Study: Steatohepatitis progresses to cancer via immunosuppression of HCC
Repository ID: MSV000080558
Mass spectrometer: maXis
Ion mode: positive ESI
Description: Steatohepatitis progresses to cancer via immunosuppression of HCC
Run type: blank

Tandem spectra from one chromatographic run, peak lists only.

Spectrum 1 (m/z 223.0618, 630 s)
• 83.087 = 22
• 96.983 = 20
• 97.101 = 18
• 117.977 = 12
• 150.986 = 22
• 163.097 = 16
• 165.059 = 13
• 178.997 = 18
• 200.963 = 22
• 204.078 = 15
• 205.189 = 22
• 207.062 = 13
• 209.012 = 22
• 223.065 = 100

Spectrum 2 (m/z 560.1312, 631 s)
• 223.066 = 20
• 224.063 = 14
• 225.059 = 16
• 226.047 = 8
• 227.044 = 10
• 301.057 = 21
• 302.064 = 9
• 357.066 = 10
• 358.067 = 10
• 372.102 = 23
• 373.099 = 30
• 374.096 = 18
• 375.095 = 27
• 560.135 = 100

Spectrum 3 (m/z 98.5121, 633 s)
• 87.003 = 100
• 88.005 = 96
• 96.009 = 71
• 97.011 = 100

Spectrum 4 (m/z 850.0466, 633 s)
• 184.073 = 22
• 185.078 = 10
• 293.983 = 11
• 319.932 = 10
• 359.033 = 10
• 515.929 = 8
• 523.474 = 9
• 563.960 = 12
• 675.976 = 18
• 695.986 = 9
• 808.001 = 100
• 809.005 = 23
• 848.505 = 10
• 850.051 = 29

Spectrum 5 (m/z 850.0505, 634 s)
• 146.980 = 8
• 184.072 = 16
• 204.082 = 11
• 359.291 = 8
• 405.316 = 8
• 447.256 = 8
• 515.398 = 7
• 521.314 = 8
• 675.983 = 21
• 807.999 = 100
• 809.008 = 16
• 846.839 = 11
• 847.395 = 8
• 850.054 = 32

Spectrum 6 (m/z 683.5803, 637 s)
• 269.044 = 6
• 313.274 = 6
• 353.284 = 100
• 354.289 = 21
• 359.274 = 9
• 360.275 = 8
• 368.286 = 14
• 368.784 = 8
• 515.422 = 21
• 515.924 = 11
• 516.423 = 9
• 680.427 = 10
• 680.460 = 7
• 681.441 = 8

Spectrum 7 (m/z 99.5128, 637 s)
• 88.007 = 50
• 88.020 = 30
• 89.001 = 10
• 89.028 = 28
• 96.015 = 24
• 97.010 = 100

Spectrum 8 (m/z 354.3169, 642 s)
• 75.029 = 14
• 95.016 = 22
• 103.079 = 10
• 119.074 = 11
• 253.959 = 11
• 295.280 = 19
• 301.255 = 14
• 309.768 = 11
• 313.171 = 15
• 313.293 = 22
• 331.304 = 67
• 332.306 = 40
• 352.170 = 12
• 354.316 = 100

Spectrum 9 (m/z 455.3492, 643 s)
• 127.069 = 8
• 212.970 = 6
• 214.130 = 8
• 234.115 = 6
• 237.101 = 8
• 251.160 = 7
• 352.160 = 6
• 365.681 = 7
• 375.328 = 6
• 381.338 = 7
• 437.337 = 13
• 439.403 = 6
• 442.752 = 7
• 455.346 = 100

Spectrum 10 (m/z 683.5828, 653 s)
• 231.082 = 6
• 242.143 = 5
• 350.275 = 4
• 353.283 = 100
• 354.286 = 20
• 355.283 = 4
• 368.288 = 10
• 369.305 = 4
• 515.429 = 13
• 607.398 = 4
• 680.461 = 5
• 681.415 = 6
• 681.470 = 5
• 681.604 = 4

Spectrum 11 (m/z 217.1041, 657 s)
• 120.978 = 6
• 132.058 = 4
• 133.930 = 4
• 135.924 = 10
• 151.945 = 7
• 169.940 = 6
• 174.956 = 4
• 176.948 = 10
• 179.104 = 5
• 199.107 = 3
• 217.104 = 100

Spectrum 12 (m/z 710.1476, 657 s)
• 184.072 = 50
• 301.059 = 26
• 356.069 = 28
• 357.064 = 21
• 358.065 = 21
• 373.101 = 28
• 497.342 = 22
• 522.906 = 21
• 524.911 = 36
• 525.414 = 65
• 525.902 = 40
• 526.901 = 23
• 706.584 = 22
• 710.147 = 100
